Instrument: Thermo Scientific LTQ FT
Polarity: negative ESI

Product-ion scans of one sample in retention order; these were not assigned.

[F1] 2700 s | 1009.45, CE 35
963.23 100

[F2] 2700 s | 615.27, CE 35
305.95 9
323.02 5
571.16 100
572.22 7

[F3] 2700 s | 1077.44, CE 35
1031.08 100

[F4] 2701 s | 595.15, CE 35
221.10 5
271.03 27
272.13 5
323.00 100
324.00 12
449.13 3
500.92 9
501.99 3

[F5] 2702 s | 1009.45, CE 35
963.22 100

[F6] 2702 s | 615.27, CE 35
306.11 9
323.08 11
567.82 3
571.12 100
572.29 6

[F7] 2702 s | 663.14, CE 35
559.25 7
593.69 6
594.82 5
600.33 7
601.34 100
602.25 26
603.28 10
614.89 6
615.91 7
617.05 24
618.16 11
619.20 7
639.32 3
641.46 4

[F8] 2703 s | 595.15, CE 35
220.91 4
270.98 26
272.02 3
322.98 100
324.09 14
448.99 4
501.00 11

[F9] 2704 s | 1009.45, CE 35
963.17 100

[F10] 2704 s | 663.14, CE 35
271.12 4
388.01 4
389.01 4
526.48 3
559.21 4
592.93 4
593.98 5
595.26 10
600.42 12
601.30 100
602.44 30
614.83 3
616.09 7
617.10 23
618.22 4
619.06 10
643.25 4
645.09 8

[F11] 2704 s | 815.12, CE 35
271.07 5
461.23 3
541.13 14
542.02 5
586.99 4
595.12 100
733.87 12
734.99 4
748.92 32
749.89 6
767.17 4
768.12 4
769.06 6

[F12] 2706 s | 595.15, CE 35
221.09 5
271.07 28
272.15 3
323.01 100
324.07 14
449.12 4
500.95 11

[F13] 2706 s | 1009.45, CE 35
962.65 9
963.27 100

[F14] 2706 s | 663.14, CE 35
433.11 3
593.20 5
594.10 5
599.33 5
601.24 100
602.38 25
603.46 5
614.95 11
615.69 4
617.00 29
618.28 9
619.04 10
629.58 4
631.09 3

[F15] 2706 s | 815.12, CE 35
271.13 7
541.24 22
542.22 4
587.06 6
592.81 3
595.03 100
651.24 4
667.65 4
733.64 12
734.82 7
748.84 30
749.81 5
754.39 5
767.51 7
768.88 9

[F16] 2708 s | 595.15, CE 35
221.05 5
271.10 23
272.01 3
323.08 100
324.11 13
449.17 5
501.10 9

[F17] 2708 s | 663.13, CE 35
271.06 9
388.05 4
389.00 10
499.20 4
502.15 7
559.44 4
594.18 10
595.35 4
600.20 6
601.29 100
602.26 28
603.15 7
615.19 11
616.21 9
617.00 34
618.00 11
619.30 8
621.42 4

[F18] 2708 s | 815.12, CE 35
541.31 20
542.14 4
595.08 100
733.67 14
734.42 4
748.59 19
749.43 14
767.91 4

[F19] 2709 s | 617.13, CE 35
179.05 3
201.00 19
214.85 3
221.10 11
242.97 7
251.13 6
271.13 15
272.16 3
281.05 4
293.05 12
306.09 12
323.07 100
324.16 15
344.91 6
470.98 16
497.09 8
571.10 29
572.27 12

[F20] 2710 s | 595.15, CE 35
221.01 5
270.99 28
272.09 4
323.02 100
324.10 13
449.05 5
501.00 11

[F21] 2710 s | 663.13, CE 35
271.03 7
593.11 4
594.02 12
599.61 5
600.55 13
601.33 100
602.38 34
603.24 5
615.21 13
616.16 8
617.15 29
617.98 7
619.34 5
621.40 3
639.34 4
640.28 5
643.75 6
644.90 3

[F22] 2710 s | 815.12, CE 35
270.93 4
541.10 13
542.05 10
586.80 4
593.68 3
594.98 100
651.31 4
667.74 5
733.38 6
734.28 11
735.07 3
748.92 28
749.81 6
766.96 8
769.03 17
770.14 4
771.11 5
798.20 3

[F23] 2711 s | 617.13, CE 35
200.94 19
214.98 6
221.10 9
242.97 7
271.13 15
272.12 9
287.06 9
293.09 11
306.12 16
322.98 100
324.12 12
471.05 17
497.04 7
569.93 5
571.09 38
572.14 29
573.29 10
599.09 5

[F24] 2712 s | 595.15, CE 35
221.09 6
271.02 34
272.04 4
323.02 100
324.04 16
449.15 4
501.03 14

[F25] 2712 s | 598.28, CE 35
179.05 4
221.07 7
222.04 3
253.98 4
271.03 26
272.11 27
273.18 4
306.09 29
306.97 4
323.10 100
324.11 89
325.13 20
450.05 5
501.01 6
502.02 19
503.07 4

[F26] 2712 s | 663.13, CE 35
369.95 6
501.28 3
593.86 5
594.66 6
599.21 4
601.25 100
602.34 23
603.49 5
614.89 7
615.90 7
617.04 11
619.09 6
641.03 3
643.39 8

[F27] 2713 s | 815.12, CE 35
271.16 9
541.13 21
542.40 7
595.06 100
668.16 12
733.57 13
734.26 27
748.84 59
753.50 13
755.28 9
767.33 18
768.36 12
769.21 9
770.02 12
771.22 10
783.79 7
790.59 8
791.99 10

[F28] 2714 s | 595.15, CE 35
221.03 5
271.00 28
272.02 5
323.00 100
324.11 14
449.01 6
500.94 10

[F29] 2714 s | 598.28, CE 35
179.07 3
220.97 5
221.99 4
253.99 4
271.07 36
272.07 29
273.06 6
306.07 34
307.13 3
323.04 83
324.07 100
325.13 16
326.10 3
450.11 5
501.08 6
502.04 17
580.18 4

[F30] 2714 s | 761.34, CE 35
270.94 98
272.04 11
305.99 4
345.12 8
489.01 5
514.96 5
547.29 5
595.14 4
639.25 4
679.02 5
712.93 7
713.76 5
714.89 10
717.27 100
718.28 8
728.26 5
741.04 5
743.29 4
